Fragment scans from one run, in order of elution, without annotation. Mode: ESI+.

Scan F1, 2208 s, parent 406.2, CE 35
ProductMz|rel_int
259.1|1000
388.1|52

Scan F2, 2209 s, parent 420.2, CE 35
ProductMz|rel_int
126.9|33
133.0|44
144.9|85
157.0|44
160.8|20
162.9|74
175.0|33
187.0|39
198.9|22
205.1|110
217.0|150
222.8|53
235.0|43
240.9|110
252.9|112
258.9|415
270.8|237
276.8|156
288.0|41
294.9|1000
384.9|41
402.8|55

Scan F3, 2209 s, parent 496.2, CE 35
ProductMz|rel_int
185.0|41
202.1|100
220.0|1000
412.1|32
478.1|42

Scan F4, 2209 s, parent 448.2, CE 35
ProductMz|rel_int
131.0|82
163.2|449
175.1|78
180.9|69
186.9|141
199.2|135
204.9|83
216.1|109
229.1|63
234.1|151
240.6|310
248.3|101
259.0|590
262.1|126
269.0|194
277.0|158
286.4|86
293.8|213
294.5|78
295.3|114
313.2|220
314.2|86
315.1|109
316.3|108
333.3|306
340.1|120
367.1|136
385.1|433
386.3|179
402.2|105
404.5|100
406.2|139
427.8|159
430.4|1000
431.2|229
438.5|124

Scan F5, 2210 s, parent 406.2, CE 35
ProductMz|rel_int
159.1|23
161.9|115
259.1|85
260.1|89
261.1|456
262.0|287
279.0|1000
333.2|60
389.6|23
390.3|50

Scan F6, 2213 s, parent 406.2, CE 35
ProductMz|rel_int
259.0|1000
277.0|41
284.9|21
388.1|91

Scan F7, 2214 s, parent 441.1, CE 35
ProductMz|rel_int
238.2|56
249.0|178
254.1|100
267.0|113
279.1|224
282.2|49
294.8|57
297.1|162
301.2|241
308.1|105
309.1|964
314.9|121
317.2|71
320.8|332
326.1|344
329.3|208
334.4|66
335.1|126
337.0|66
351.3|78
366.0|75
367.6|326
376.4|271
379.1|583
381.2|337
395.2|40
396.1|86
398.5|160
403.2|105
405.0|134
409.3|83
423.1|1000
432.2|340

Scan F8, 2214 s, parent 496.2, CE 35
ProductMz|rel_int
185.1|67
202.0|121
220.0|1000
412.1|25
478.2|56

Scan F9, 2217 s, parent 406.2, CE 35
ProductMz|rel_int
259.1|1000
277.0|70
313.0|23
388.1|123

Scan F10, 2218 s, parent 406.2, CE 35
ProductMz|rel_int
259.1|514
260.2|1000
277.0|31
278.1|70
286.0|21
347.1|34
389.2|202

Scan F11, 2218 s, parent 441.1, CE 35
ProductMz|rel_int
142.2|104
159.1|157
203.0|135
210.8|216
213.0|65
217.0|71
242.3|102
259.2|132
277.3|461
293.6|385
305.1|66
309.0|888
313.0|250
315.2|222
318.9|158
320.3|509
324.8|123
326.5|433
327.3|82
329.2|309
337.4|109
345.6|171
355.3|402
367.8|133
379.1|235
381.1|451
395.3|598
411.1|296
412.2|58
420.8|208
423.2|1000
427.3|158
441.2|225

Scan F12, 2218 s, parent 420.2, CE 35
ProductMz|rel_int
126.6|46
133.9|88
144.9|81
145.9|106
157.0|50
162.9|119
187.0|43
188.1|68
199.2|52
205.0|73
206.0|94
217.0|89
217.9|164
236.0|58
240.8|100
241.9|172
252.9|162
253.9|229
258.9|295
260.0|448
270.8|246
271.8|409
276.8|229
277.9|218
289.1|59
292.1|103
294.3|42
294.9|744
296.0|1000
301.1|62
375.2|87
385.6|165
386.3|84
403.1|153
403.7|146
412.1|73

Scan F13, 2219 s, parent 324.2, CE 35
ProductMz|rel_int
212.0|37
268.1|1000

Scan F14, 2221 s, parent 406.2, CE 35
ProductMz|rel_int
259.1|592
260.1|1000
276.9|54
278.1|88
285.9|26
314.1|26
332.1|22
347.1|29
388.2|30
389.1|207

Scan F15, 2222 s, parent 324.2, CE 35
ProductMz|rel_int
212.1|33
268.1|1000

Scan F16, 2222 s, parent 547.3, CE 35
ProductMz|rel_int
240.7|59
285.3|42
296.2|27
302.4|48
303.2|115
309.4|91
313.0|38
329.4|47
331.1|252
335.4|31
348.9|690
349.6|35
366.2|39
367.1|1000
375.6|25
383.8|69
384.9|153
389.0|39
415.2|394
416.2|119
426.6|78
456.3|25
457.3|59
475.2|36
481.1|43
484.4|49
490.5|24
493.7|67
501.0|42
503.3|32
505.8|112
511.1|39
514.7|67
519.4|23
529.0|358
530.3|61

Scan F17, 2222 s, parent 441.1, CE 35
ProductMz|rel_int
141.1|72
155.1|34
167.0|111
191.2|31
210.2|93
215.0|27
225.2|41
248.2|66
279.1|153
300.2|27
309.2|304
314.3|31
319.0|75
320.1|203
325.0|161
326.2|147
339.5|118
346.9|44
352.8|37
361.3|50
367.0|41
367.9|56
379.0|56
381.3|63
385.7|88
395.4|126
416.4|56
423.3|1000
429.6|85

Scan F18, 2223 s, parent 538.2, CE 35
ProductMz|rel_int
157.1|54
159.0|157
167.0|39
172.9|43
177.0|139
189.1|55
191.2|43
201.2|75
211.3|71
219.2|535
224.9|228
232.9|33
237.1|813
255.1|1000
282.5|33
284.2|47
331.1|77
351.4|49
363.2|71
375.9|633
376.6|49
399.2|32
423.2|69
431.1|38
438.7|35
457.1|77
466.6|85
473.8|49
484.4|65
493.3|35
510.2|68
519.7|63
520.4|168
521.4|34
529.1|49
530.5|83

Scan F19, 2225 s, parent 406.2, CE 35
ProductMz|rel_int
259.1|624
260.0|1000
277.0|59
278.0|76
286.0|24
314.2|29
347.0|24
388.2|53
389.1|210

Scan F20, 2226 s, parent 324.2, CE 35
ProductMz|rel_int
212.1|31
268.1|1000

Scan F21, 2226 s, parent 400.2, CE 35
ProductMz|rel_int
127.0|27
144.9|59
162.8|88
185.0|25
203.1|31
216.8|50
221.0|26
239.0|220
240.9|71
250.9|280
258.9|395
276.7|106
277.4|20
294.8|1000
355.0|35
364.2|23
382.2|69
382.9|303
391.0|32

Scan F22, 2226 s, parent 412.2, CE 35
ProductMz|rel_int
125.1|70
160.1|83
161.0|78
162.8|229
174.6|76
191.0|154
199.3|126
203.2|137
204.0|80
205.3|91
218.1|83
261.0|212
263.0|154
267.9|84
288.7|208
306.9|442
331.9|156
332.8|233
346.4|146
347.0|120
349.1|1000
353.6|341
357.6|89
365.8|78
367.2|101
368.5|355
370.5|213
377.2|130
379.8|263
386.6|228
387.9|88
393.4|179
394.2|443
402.6|89
403.5|278
412.0|99

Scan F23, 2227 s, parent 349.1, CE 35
ProductMz|rel_int
109.0|62
116.9|25
126.9|1000
144.8|46
162.8|67
169.1|27
187.0|312
195.3|44
202.1|62
205.0|34
209.1|119
222.9|72
229.1|39
231.7|25
247.0|596
249.0|26
252.9|99
257.4|45
266.3|41
267.0|107
270.3|56
271.0|340
275.3|33
285.2|189
286.0|28
287.1|29
289.0|720
303.2|575
306.3|30
313.0|182
317.2|29
331.1|670
332.4|28
341.0|59

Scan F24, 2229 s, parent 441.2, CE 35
ProductMz|rel_int
147.0|63
172.9|42
204.2|59
247.6|65
261.0|52
270.8|102
289.0|305
304.2|165
309.1|420
315.1|148
317.3|75
319.2|75
320.3|52
325.0|104
335.2|72
337.2|48
341.9|38
351.0|39
367.7|153
368.3|181
378.5|42
381.0|161
385.1|148
385.8|125
392.3|68
395.6|32
397.4|87
405.3|211
413.1|48
422.7|445
423.3|1000
426.9|39
428.1|124
439.3|101

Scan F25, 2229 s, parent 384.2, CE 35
ProductMz|rel_int
222.3|30
306.8|72
339.1|25
348.5|184
349.1|1000
366.1|202
367.0|233
374.7|24

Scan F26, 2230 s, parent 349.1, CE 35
ProductMz|rel_int
107.1|22
109.0|111
126.9|1000
132.8|22
144.8|128
162.8|36
168.8|34
175.1|23
187.0|422
195.0|25
198.8|24
202.0|149
204.9|104
209.1|157
220.1|24
221.3|31
228.9|57
232.1|32
241.1|32
246.9|670
252.9|61
254.9|31
268.1|67
271.0|436
275.2|36
285.3|134
288.9|443
292.4|29
303.1|408
304.1|44
312.6|65
313.2|121
317.1|56
320.4|42
331.0|689
339.6|33

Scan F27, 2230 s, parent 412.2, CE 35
ProductMz|rel_int
140.9|143
157.0|137
162.9|73
173.3|60
187.0|71
194.2|54
203.9|137
211.2|48
220.0|66
224.0|95
239.1|49
240.0|65
250.3|49
251.2|89
252.0|65
266.2|126
282.2|139
283.3|225
289.0|512
291.1|54
307.0|117
307.8|69
322.1|214
332.9|69
344.0|236
348.0|234
349.0|1000
352.0|60
367.1|107
376.0|45
377.1|53
392.4|80
394.1|547
394.8|65
403.0|274
412.4|86

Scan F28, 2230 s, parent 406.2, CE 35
ProductMz|rel_int
259.1|229
260.1|194
261.1|1000
279.1|118
287.0|34
315.1|32
390.1|230

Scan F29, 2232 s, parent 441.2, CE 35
ProductMz|rel_int
128.3|60
146.8|201
186.2|161
229.1|54
258.9|66
261.2|46
279.0|97
297.7|112
299.9|66
302.1|29
303.1|174
309.3|97
320.3|96
324.9|93
334.1|22
338.2|51
343.2|51
351.3|28
359.5|60
364.0|334
367.9|109
377.3|184
378.0|80
381.2|100
393.3|51
395.3|91
397.1|34
406.2|31
407.7|106
423.3|1000
433.1|384

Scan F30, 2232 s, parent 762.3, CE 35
ProductMz|rel_int
367.2|213
421.4|25
496.1|1000
615.2|20
737.7|22

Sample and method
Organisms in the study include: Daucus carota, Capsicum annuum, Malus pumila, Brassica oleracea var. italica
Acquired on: LTQ-FT (Thermo Fisher Scientific)
This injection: isolate: KDRI2022_SE62_KP014; tissue: fruit; organism: Cucurbita maxima
Dataset: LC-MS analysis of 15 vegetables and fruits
